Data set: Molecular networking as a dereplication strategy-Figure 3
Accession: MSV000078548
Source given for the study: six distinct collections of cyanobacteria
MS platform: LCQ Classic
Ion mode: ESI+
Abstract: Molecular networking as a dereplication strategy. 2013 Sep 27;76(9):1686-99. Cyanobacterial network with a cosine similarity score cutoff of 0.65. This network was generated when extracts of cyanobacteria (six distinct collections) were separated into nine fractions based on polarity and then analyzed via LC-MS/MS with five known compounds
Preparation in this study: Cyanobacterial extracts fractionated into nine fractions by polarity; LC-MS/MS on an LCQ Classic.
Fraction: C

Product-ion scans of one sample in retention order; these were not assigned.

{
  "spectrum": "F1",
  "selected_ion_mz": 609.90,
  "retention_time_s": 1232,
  "mzs": [354.81, 284.53, 488.70, 307.60, 268.84, 306.71, 298.72, 325.17, 372.52, 238.53, 473.63, 291.76, 249.70, 266.81],
  "intensities": [100, 24, 18, 9, 6, 4, 4, 4, 4, 3, 3, 2, 2, 2]
}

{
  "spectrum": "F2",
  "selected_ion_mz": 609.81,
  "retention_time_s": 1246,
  "mzs": [354.91, 370.69, 284.62, 307.69, 298.41, 291.36, 321.55, 414.76, 261.54, 440.57, 349.23, 371.47, 357.83, 488.85, 306.53, 265.06, 323.86],
  "intensities": [100, 32, 18, 18, 13, 12, 10, 9, 9, 7, 6, 5, 5, 4, 4, 3, 2]
}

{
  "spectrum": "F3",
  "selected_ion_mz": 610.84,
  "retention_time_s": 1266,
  "mzs": [354.81, 355.83, 308.78, 576.82, 307.67, 322.15, 238.78, 284.93, 298.43, 371.91, 431.77, 306.60, 285.58, 367.48, 224.47, 262.39, 399.64, 474.50, 284.32, 268.95, 414.66, 610.49, 310.05, 339.94, 239.70],
  "intensities": [100, 72, 31, 18, 17, 12, 11, 9, 7, 6, 5, 5, 5, 4, 4, 4, 4, 3, 3, 3, 2, 2, 2, 2, 2]
}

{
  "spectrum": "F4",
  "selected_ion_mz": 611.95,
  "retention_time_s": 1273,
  "mzs": [356.88, 356.27, 354.65, 238.25, 284.55, 286.72, 565.82, 309.64, 308.54, 475.52, 416.65, 307.74, 367.39, 498.76, 547.87, 285.77, 326.53, 372.24, 242.64, 261.17, 485.83, 321.17, 263.71, 325.11, 300.82, 323.21, 311.38],
  "intensities": [100, 29, 28, 22, 17, 16, 14, 14, 14, 12, 12, 11, 11, 7, 6, 6, 6, 5, 5, 4, 4, 4, 3, 3, 3, 2, 2]
}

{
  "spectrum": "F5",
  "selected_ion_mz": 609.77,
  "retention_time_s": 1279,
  "mzs": [354.73, 298.58, 284.85, 324.90, 307.49, 370.81, 268.94, 321.72, 506.17, 237.37, 488.88, 338.71, 321.02, 576.32, 535.99, 289.65, 551.33, 577.24, 367.41, 238.51],
  "intensities": [100, 38, 36, 20, 17, 16, 13, 9, 8, 7, 6, 6, 6, 6, 5, 4, 4, 4, 3, 3]
}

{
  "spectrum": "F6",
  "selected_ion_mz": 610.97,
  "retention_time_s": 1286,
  "mzs": [355.83, 354.83, 307.53, 261.34, 308.55, 284.46, 368.46, 285.77, 225.69, 577.94, 299.65, 298.61, 480.90, 269.91, 542.50, 324.24, 371.75, 322.24, 611.27, 326.12, 321.42, 291.82, 268.85, 265.13, 415.01, 442.54, 551.45, 237.80],
  "intensities": [100, 87, 23, 18, 16, 16, 14, 13, 12, 12, 11, 11, 8, 7, 6, 5, 5, 5, 5, 5, 4, 4, 4, 3, 3, 3, 3, 3]
}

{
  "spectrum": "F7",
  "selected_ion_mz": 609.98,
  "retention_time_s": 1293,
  "mzs": [354.78, 307.67, 284.62, 291.82, 576.80, 238.57, 321.46, 325.25, 495.01, 324.51, 370.72, 268.90, 610.27, 418.02, 414.61, 298.50, 372.13, 354.17],
  "intensities": [100, 23, 20, 6, 6, 5, 5, 5, 4, 4, 4, 4, 3, 3, 2, 2, 2, 2]
}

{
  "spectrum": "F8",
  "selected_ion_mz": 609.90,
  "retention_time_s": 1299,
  "mzs": [354.77, 307.55, 284.73, 321.58, 298.52, 372.55, 370.70, 291.80, 320.68, 488.92, 238.90, 323.44],
  "intensities": [100, 30, 12, 8, 8, 6, 4, 4, 3, 3, 3, 2]
}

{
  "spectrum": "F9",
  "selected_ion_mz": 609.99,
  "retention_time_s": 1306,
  "mzs": [354.80, 321.31, 284.63, 414.73, 307.69, 298.60, 441.52, 238.60, 372.67, 488.75, 266.81, 354.17, 309.45, 268.98, 556.31],
  "intensities": [100, 16, 13, 13, 9, 9, 7, 6, 4, 4, 3, 3, 3, 2, 2]
}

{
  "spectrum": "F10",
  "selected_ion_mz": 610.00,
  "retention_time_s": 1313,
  "mzs": [354.81, 284.65, 307.72, 414.70, 370.88, 488.71, 321.35, 441.48, 266.85, 281.20, 238.29, 238.91, 298.75, 268.85, 234.89, 372.28, 309.22, 395.71, 418.41],
  "intensities": [100, 21, 12, 11, 9, 9, 7, 6, 5, 4, 4, 4, 4, 4, 4, 3, 3, 3, 3]
}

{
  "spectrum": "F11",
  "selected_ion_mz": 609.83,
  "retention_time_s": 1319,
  "mzs": [354.83, 307.57, 284.38, 298.61, 262.52, 320.96, 261.46, 268.82, 432.37, 390.98, 309.46, 423.90, 372.45, 222.88, 414.81, 238.65],
  "intensities": [100, 17, 14, 13, 7, 6, 6, 4, 4, 3, 3, 3, 3, 3, 3, 3]
}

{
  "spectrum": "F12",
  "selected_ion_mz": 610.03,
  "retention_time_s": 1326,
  "mzs": [354.83, 307.56, 284.73, 298.61, 325.49, 367.68, 238.36, 321.40, 372.25, 414.75, 370.91, 364.27, 220.77, 357.84, 266.90, 289.56, 489.03, 236.91, 354.18, 301.53, 261.32, 305.79, 309.20],
  "intensities": [100, 20, 19, 11, 10, 7, 6, 5, 5, 5, 5, 5, 4, 4, 3, 3, 3, 3, 2, 2, 2, 2, 2]
}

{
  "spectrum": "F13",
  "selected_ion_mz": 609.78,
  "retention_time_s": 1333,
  "mzs": [354.78, 325.41, 284.49, 321.45, 238.44, 268.76, 370.74, 220.97, 518.08, 311.63, 521.24, 372.12, 307.55, 488.63, 414.95, 224.64, 309.23, 574.30, 320.65],
  "intensities": [100, 30, 14, 10, 9, 8, 8, 7, 6, 6, 6, 5, 5, 3, 3, 3, 3, 2, 2]
}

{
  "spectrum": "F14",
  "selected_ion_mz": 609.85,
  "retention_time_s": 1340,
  "mzs": [354.77, 307.61, 321.17, 284.64, 298.35, 268.80, 297.58, 291.88, 488.68, 220.95, 370.84, 576.75],
  "intensities": [100, 14, 11, 10, 9, 5, 4, 3, 3, 3, 2, 2]
}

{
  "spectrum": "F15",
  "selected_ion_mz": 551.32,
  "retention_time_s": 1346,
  "mzs": [459.20, 204.84, 360.95, 367.18, 375.08, 359.17, 292.80, 387.98, 234.96, 392.96, 534.02, 353.06, 401.02, 397.16, 333.11, 413.32, 248.87, 445.25, 522.77, 551.23, 399.19, 331.06, 219.21, 290.41, 411.02, 533.26, 176.96, 192.98],
  "intensities": [100, 10, 10, 9, 8, 7, 7, 6, 6, 6, 6, 6, 5, 5, 5, 5, 4, 4, 4, 4, 4, 3, 3, 3, 3, 3, 3, 3]
}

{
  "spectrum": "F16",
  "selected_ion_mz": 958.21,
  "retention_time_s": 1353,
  "mzs": [675.94, 360.40, 754.48, 822.57, 544.83, 577.93, 686.37, 472.24, 480.95, 685.43, 820.75, 645.80, 911.53, 725.85, 623.15, 549.72, 595.93, 655.14, 628.51],
  "intensities": [100, 77, 74, 63, 60, 49, 48, 46, 44, 43, 35, 32, 31, 22, 20, 19, 19, 17, 16]
}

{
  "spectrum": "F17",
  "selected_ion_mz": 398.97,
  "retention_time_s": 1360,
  "mzs": [298.82, 198.74, 239.29, 242.80, 238.05],
  "intensities": [100, 22, 11, 3, 3]
}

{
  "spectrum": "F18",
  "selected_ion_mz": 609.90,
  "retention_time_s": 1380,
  "mzs": [354.79, 284.70, 307.71, 266.90, 298.51, 325.23, 393.51, 459.99, 372.02, 261.18, 576.71, 238.37, 440.36, 370.84],
  "intensities": [100, 18, 17, 7, 5, 4, 4, 3, 3, 3, 3, 3, 2, 2]
}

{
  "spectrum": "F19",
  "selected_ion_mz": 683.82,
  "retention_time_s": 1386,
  "mzs": [428.70, 381.29, 358.52, 268.89, 275.70, 302.80, 298.29, 291.91, 307.65, 683.84, 354.40, 602.13, 529.23, 381.89, 284.97],
  "intensities": [100, 88, 33, 16, 14, 13, 12, 11, 9, 7, 7, 7, 3, 2, 2]
}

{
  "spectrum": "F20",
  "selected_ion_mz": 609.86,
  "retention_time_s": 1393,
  "mzs": [354.84, 307.58, 291.53, 309.44, 284.42, 414.44, 238.15, 268.76, 418.13, 238.80, 396.91, 371.61, 333.35, 266.89, 372.78, 297.96, 318.82, 370.79, 308.23, 467.90, 355.44, 261.57, 281.48, 395.21],
  "intensities": [100, 27, 20, 13, 13, 12, 12, 10, 10, 9, 9, 8, 8, 6, 5, 4, 4, 4, 4, 4, 3, 3, 3, 2]
}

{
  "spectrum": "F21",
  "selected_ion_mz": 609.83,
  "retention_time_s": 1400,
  "mzs": [354.86, 284.69, 307.54, 325.06, 372.48, 267.24, 268.69, 578.81, 441.42, 260.70, 264.89, 610.16, 326.39],
  "intensities": [100, 15, 13, 8, 6, 5, 5, 4, 4, 4, 3, 3, 2]
}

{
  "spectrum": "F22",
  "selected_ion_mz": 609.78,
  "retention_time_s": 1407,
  "mzs": [354.81, 325.47, 284.48, 307.59, 291.65, 488.92, 251.27, 268.87, 371.00, 609.79, 518.27, 358.40, 238.08, 372.74, 321.42, 309.00],
  "intensities": [100, 17, 16, 15, 14, 11, 9, 8, 8, 6, 5, 4, 4, 2, 2, 2]
}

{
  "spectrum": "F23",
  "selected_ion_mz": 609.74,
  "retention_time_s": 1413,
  "mzs": [354.84, 307.63, 298.61, 284.58, 309.54, 238.39, 371.67, 435.05, 565.08, 349.16, 414.86, 321.36, 260.16],
  "intensities": [100, 28, 17, 15, 10, 9, 6, 6, 5, 3, 3, 3, 2]
}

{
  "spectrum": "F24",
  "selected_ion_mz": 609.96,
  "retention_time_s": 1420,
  "mzs": [354.81, 307.85, 284.65, 298.44, 321.32, 372.30, 395.15, 371.06, 266.76, 325.58, 488.48, 320.06, 268.71, 356.66, 291.56],
  "intensities": [100, 37, 23, 16, 14, 12, 8, 6, 5, 4, 4, 4, 3, 2, 2]
}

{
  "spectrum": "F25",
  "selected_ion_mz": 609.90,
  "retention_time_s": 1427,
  "mzs": [354.77, 307.65, 284.45, 321.57, 238.48, 268.86, 372.63, 298.25, 292.82, 411.46, 291.98, 324.19, 370.99, 473.46, 488.59, 247.43, 308.66, 338.78, 592.32, 325.32, 309.69],
  "intensities": [100, 51, 21, 14, 10, 9, 8, 7, 6, 5, 4, 4, 4, 4, 3, 3, 3, 3, 2, 2, 2]
}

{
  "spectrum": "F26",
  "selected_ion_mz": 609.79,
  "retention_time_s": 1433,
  "mzs": [354.83, 307.73, 488.38, 414.80, 238.76, 284.62, 576.58, 370.54, 551.00, 308.90, 575.84, 279.91, 282.63, 298.44, 321.29, 269.03, 322.73, 323.82],
  "intensities": [100, 12, 11, 11, 10, 9, 7, 7, 6, 5, 5, 5, 5, 5, 4, 4, 3, 2]
}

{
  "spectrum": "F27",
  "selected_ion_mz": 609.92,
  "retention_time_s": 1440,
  "mzs": [354.82, 284.73, 307.85, 321.67, 298.24, 320.91, 370.76, 238.68, 488.70, 291.75, 268.69, 317.11, 325.21, 531.72, 414.85, 456.29],
  "intensities": [100, 21, 16, 16, 13, 9, 8, 7, 5, 4, 4, 4, 3, 3, 3, 3]
}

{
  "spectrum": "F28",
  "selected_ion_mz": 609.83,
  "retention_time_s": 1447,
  "mzs": [354.80, 284.70, 321.47, 307.73, 372.43, 370.53, 298.53, 309.49, 238.47, 415.08, 437.12, 323.49, 269.02, 319.89],
  "intensities": [100, 22, 16, 16, 11, 8, 7, 6, 5, 4, 4, 3, 2, 2]
}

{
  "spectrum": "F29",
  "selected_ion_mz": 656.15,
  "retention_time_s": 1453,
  "mzs": [535.05, 536.11, 411.04, 637.75, 412.01, 206.12, 397.97, 399.75, 343.09, 356.02, 656.14, 344.89, 584.37, 398.82, 444.21, 506.12, 383.98, 639.51, 384.99, 232.19, 391.11, 253.12, 290.89, 521.41, 184.80, 469.24, 281.28, 464.17],
  "intensities": [100, 66, 28, 24, 23, 23, 20, 19, 19, 19, 18, 16, 15, 14, 14, 11, 10, 10, 8, 7, 7, 7, 6, 6, 5, 5, 5, 4]
}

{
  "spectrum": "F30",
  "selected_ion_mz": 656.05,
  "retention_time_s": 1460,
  "mzs": [521.19, 324.86, 535.20, 359.33, 196.95, 536.17, 601.02, 261.08, 444.26, 190.55, 348.97, 410.94, 287.02, 466.13, 356.46, 274.70, 541.46, 365.05, 553.57, 353.19, 387.38],
  "intensities": [100, 94, 83, 83, 75, 74, 74, 62, 60, 56, 54, 48, 41, 39, 36, 34, 22, 20, 14, 12, 10]
}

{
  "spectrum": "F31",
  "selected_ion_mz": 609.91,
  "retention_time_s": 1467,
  "mzs": [354.86, 307.70, 284.58, 321.36, 325.02, 260.89, 291.81, 395.31, 370.96, 418.62, 298.28, 592.13, 263.00, 308.38, 280.81, 253.05, 302.15, 397.57, 372.31, 268.67],
  "intensities": [100, 17, 12, 9, 8, 7, 7, 6, 5, 4, 3, 3, 3, 3, 2, 2, 2, 2, 2, 2]
}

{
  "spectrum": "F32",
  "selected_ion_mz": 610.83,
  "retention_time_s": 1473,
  "mzs": [354.80, 355.84, 307.59, 308.65, 291.88, 284.64, 298.60, 268.82, 322.58, 269.70, 261.61, 309.92, 371.66, 523.30, 285.75, 238.73, 546.96, 440.05, 489.68, 415.37, 247.58, 395.75, 262.66, 372.52, 576.72, 370.39, 367.68, 305.63],
  "intensities": [100, 44, 31, 27, 19, 16, 12, 9, 9, 8, 7, 6, 6, 6, 6, 6, 5, 4, 4, 4, 4, 3, 3, 3, 3, 3, 2, 2]
}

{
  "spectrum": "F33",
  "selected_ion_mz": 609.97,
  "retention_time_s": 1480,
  "mzs": [354.76, 284.58, 307.72, 325.34, 324.38, 298.33, 291.71, 370.85, 238.62, 321.51, 441.45, 236.66, 414.91, 308.64, 261.75],
  "intensities": [100, 20, 14, 8, 7, 7, 6, 5, 4, 3, 3, 3, 3, 3, 2]
}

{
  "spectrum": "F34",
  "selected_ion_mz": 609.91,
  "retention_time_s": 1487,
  "mzs": [354.80, 284.65, 307.69, 576.76, 268.62, 321.52, 324.06, 488.77, 224.65, 298.40, 266.90, 372.08, 261.20],
  "intensities": [100, 15, 14, 9, 6, 5, 5, 4, 3, 3, 3, 2, 2]
}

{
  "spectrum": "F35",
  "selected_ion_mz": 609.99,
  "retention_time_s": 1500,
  "mzs": [354.86, 307.68, 325.32, 284.65, 321.49, 372.41, 435.91, 322.85, 488.76, 289.83, 370.77, 269.14, 488.04, 414.05, 592.77, 394.90],
  "intensities": [100, 35, 17, 12, 11, 8, 7, 5, 3, 3, 3, 3, 3, 2, 2, 2]
}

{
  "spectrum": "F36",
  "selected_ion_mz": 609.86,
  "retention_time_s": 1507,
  "mzs": [354.77, 307.73, 298.56, 325.19, 610.14, 321.44, 284.57, 564.00, 310.53, 414.67, 291.65, 541.47, 266.84, 368.29, 357.77, 370.34, 238.56, 441.30, 338.95],
  "intensities": [100, 30, 17, 12, 8, 7, 7, 6, 5, 5, 5, 5, 4, 4, 3, 2, 2, 2, 2]
}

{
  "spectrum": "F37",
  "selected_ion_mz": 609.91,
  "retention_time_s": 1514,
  "mzs": [354.84, 307.69, 284.77, 298.54, 238.21, 372.35, 324.42, 479.03, 395.55, 541.46, 268.63, 344.45, 414.72, 325.26, 370.70, 282.88, 520.91],
  "intensities": [100, 22, 14, 8, 7, 6, 5, 4, 3, 3, 3, 3, 3, 3, 3, 2, 2]
}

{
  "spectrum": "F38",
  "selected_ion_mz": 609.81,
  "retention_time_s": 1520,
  "mzs": [354.85, 307.63, 370.80, 321.34, 284.65, 297.81, 298.74, 261.26, 414.75, 381.49, 295.67, 264.39, 309.20, 456.53, 238.80, 372.68],
  "intensities": [100, 66, 29, 20, 17, 10, 8, 7, 6, 5, 5, 5, 3, 3, 3, 2]
}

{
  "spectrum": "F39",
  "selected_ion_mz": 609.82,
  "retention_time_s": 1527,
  "mzs": [354.89, 307.62, 321.44, 284.73, 298.43, 521.22, 441.36, 414.66, 354.27, 529.01, 238.36, 291.95, 268.92, 365.45, 473.13, 297.72],
  "intensities": [100, 18, 12, 10, 10, 8, 8, 5, 5, 5, 4, 4, 4, 4, 2, 2]
}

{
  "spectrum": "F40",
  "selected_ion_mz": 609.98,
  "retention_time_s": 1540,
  "mzs": [354.82, 307.69, 298.56, 284.57, 370.76, 238.60, 283.18, 266.83, 260.77, 291.79, 610.10, 414.75, 320.70, 367.68, 576.50, 356.25, 325.31, 309.50, 541.43],
  "intensities": [100, 20, 16, 13, 9, 7, 5, 5, 4, 4, 4, 4, 3, 3, 3, 2, 2, 2, 2]
}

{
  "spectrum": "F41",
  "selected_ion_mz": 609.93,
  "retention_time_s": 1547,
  "mzs": [354.81, 307.60, 284.62, 321.20, 298.57, 268.77, 238.45, 291.92, 576.89, 283.17, 488.70, 282.45, 247.98, 325.01, 414.69, 395.25, 372.44, 440.99, 370.61, 320.20, 610.20],
  "intensities": [100, 25, 14, 13, 12, 9, 9, 7, 6, 6, 6, 5, 5, 5, 4, 4, 4, 4, 3, 2, 2]
}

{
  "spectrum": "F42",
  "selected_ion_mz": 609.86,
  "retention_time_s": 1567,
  "mzs": [354.74, 298.57, 284.56, 307.78, 576.80, 488.63, 609.54, 321.42, 266.20, 259.68, 441.77, 591.60, 309.45, 414.41, 281.18, 325.48],
  "intensities": [100, 13, 12, 10, 9, 8, 8, 7, 5, 4, 4, 3, 3, 3, 3, 2]
}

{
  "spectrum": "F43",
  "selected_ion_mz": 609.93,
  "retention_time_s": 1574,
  "mzs": [354.77, 307.71, 284.53, 321.57, 325.45, 261.16, 291.84, 414.78, 298.41, 305.96, 488.94, 323.94, 370.56, 372.37, 247.50, 237.06, 610.17, 281.33],
  "intensities": [100, 20, 16, 15, 11, 7, 7, 5, 4, 4, 3, 3, 3, 3, 3, 3, 2, 2]
}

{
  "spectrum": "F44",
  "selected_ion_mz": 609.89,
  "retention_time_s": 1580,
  "mzs": [354.80, 307.67, 268.98, 292.19, 284.52, 473.52, 259.77, 372.48, 537.09, 238.91, 302.23, 324.76, 266.85],
  "intensities": [100, 23, 10, 8, 5, 4, 3, 3, 3, 2, 2, 2, 2]
}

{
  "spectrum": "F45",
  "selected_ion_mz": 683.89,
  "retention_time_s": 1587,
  "mzs": [428.79, 381.47, 358.47, 354.91, 365.30, 342.42, 324.99, 562.58, 307.71, 428.14, 665.40, 684.18, 294.78, 683.56],
  "intensities": [100, 56, 37, 18, 11, 5, 4, 3, 3, 3, 3, 3, 2, 2]
}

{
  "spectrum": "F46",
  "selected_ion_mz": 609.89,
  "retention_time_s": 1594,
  "mzs": [354.83, 307.61, 284.60, 321.60, 308.46, 243.27, 291.82, 325.11, 268.77, 414.73, 323.80, 437.30, 370.73, 381.62, 238.14, 488.40, 322.83, 372.79, 261.20, 266.88],
  "intensities": [100, 46, 13, 11, 8, 6, 6, 5, 5, 5, 4, 4, 4, 3, 3, 3, 3, 3, 3, 2]
}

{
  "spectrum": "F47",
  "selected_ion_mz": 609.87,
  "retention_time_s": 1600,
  "mzs": [354.78, 284.74, 298.53, 307.68, 488.26, 367.78, 321.47, 261.45, 372.29, 338.70, 325.54, 238.85, 381.62, 418.28, 289.74, 282.92],
  "intensities": [100, 22, 18, 8, 7, 6, 6, 6, 5, 4, 4, 4, 4, 3, 3, 3]
}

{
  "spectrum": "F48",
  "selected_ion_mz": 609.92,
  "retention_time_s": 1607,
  "mzs": [354.82, 307.62, 298.46, 284.63, 321.37, 238.06, 372.50, 488.54, 592.30, 576.68, 268.77, 261.32, 236.65, 292.00, 370.61, 325.36, 414.58],
  "intensities": [100, 19, 16, 9, 8, 8, 6, 5, 4, 4, 4, 4, 4, 3, 3, 3, 3]
}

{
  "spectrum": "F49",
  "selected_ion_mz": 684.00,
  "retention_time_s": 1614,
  "mzs": [428.78, 381.40, 358.52, 354.77, 324.96, 365.21, 342.35, 284.51, 307.62, 261.01, 428.11, 298.70, 268.87],
  "intensities": [100, 53, 37, 21, 9, 6, 5, 4, 3, 2, 2, 2, 2]
}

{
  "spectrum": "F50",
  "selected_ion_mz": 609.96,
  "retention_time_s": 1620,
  "mzs": [354.79, 307.74, 370.74, 414.69, 261.19, 321.48, 284.73, 325.32, 266.93, 418.33, 309.61],
  "intensities": [100, 28, 12, 9, 8, 7, 5, 5, 4, 3, 2]
}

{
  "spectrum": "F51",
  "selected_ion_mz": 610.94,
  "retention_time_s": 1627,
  "mzs": [355.79, 354.77, 307.91, 321.69, 370.66, 285.68, 308.78, 442.11, 326.23, 268.69, 488.80, 284.81, 414.49, 292.94, 261.54, 299.34, 489.88, 322.49, 373.67, 325.20],
  "intensities": [100, 57, 21, 13, 11, 10, 9, 8, 7, 7, 5, 5, 4, 4, 4, 3, 3, 3, 3, 3]
}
